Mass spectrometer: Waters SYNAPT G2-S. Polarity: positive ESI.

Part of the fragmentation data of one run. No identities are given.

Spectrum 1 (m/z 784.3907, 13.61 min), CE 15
{57.027(85);138.068(39);182.111(39);207.088(39);280.125(41);324.152(43);341.099(51);367.103(40);368.155(66);398.180(43);428.953(39);527.824(41);554.226(61);582.706(59);591.101(56);616.732(41);626.293(39);670.503(41);686.297(40);698.239(48);714.542(49);725.022(100)}

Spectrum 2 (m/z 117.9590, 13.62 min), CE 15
{66.321(100)}

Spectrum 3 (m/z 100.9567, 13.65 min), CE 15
{78.825(8);85.772(100);94.954(11)}

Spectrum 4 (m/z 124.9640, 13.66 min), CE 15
{84.961(4);88.063(28);89.607(100);89.647(4)}

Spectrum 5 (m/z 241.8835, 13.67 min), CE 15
{74.927(22);83.930(19);101.951(36);109.872(17);115.979(22);116.948(22);117.003(22);129.970(25);130.966(21);140.876(24);140.896(70);145.914(31);146.983(17);150.911(30);156.890(100);160.867(22);172.867(62);180.915(22);184.890(19);190.876(20);197.885(19);228.849(38)}

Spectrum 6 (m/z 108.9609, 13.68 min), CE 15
{72.936(58);81.936(100);98.962(33);100.115(36)}

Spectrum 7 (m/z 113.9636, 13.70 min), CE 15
{54.972(100);59.026(25);62.899(42);72.080(16);72.104(90);72.906(92);85.025(18);87.111(17);87.923(16);91.091(16);96.888(17);100.077(20)}

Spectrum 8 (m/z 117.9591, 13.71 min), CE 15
{62.023(68);74.097(91);104.040(100);106.884(91)}

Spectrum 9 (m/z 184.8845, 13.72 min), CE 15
{82.065(29);98.958(53);100.957(17);101.951(30);102.953(17);104.953(32);159.114(43);181.973(100)}

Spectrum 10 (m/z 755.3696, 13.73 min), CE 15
{86.062(42);110.072(50);159.090(32);199.180(36);228.132(30);303.077(50);324.763(62);343.162(35);380.668(36);396.306(32);483.763(28);490.188(52);546.026(43);563.746(28);591.525(100);606.292(29);648.779(40);654.864(63);664.828(47);681.253(37);744.784(42);751.132(48)}

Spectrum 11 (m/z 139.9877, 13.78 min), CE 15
{99.966(24);100.955(75);102.015(43);105.117(64);107.116(100);118.967(57)}

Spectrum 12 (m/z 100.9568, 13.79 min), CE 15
{51.686(100)}
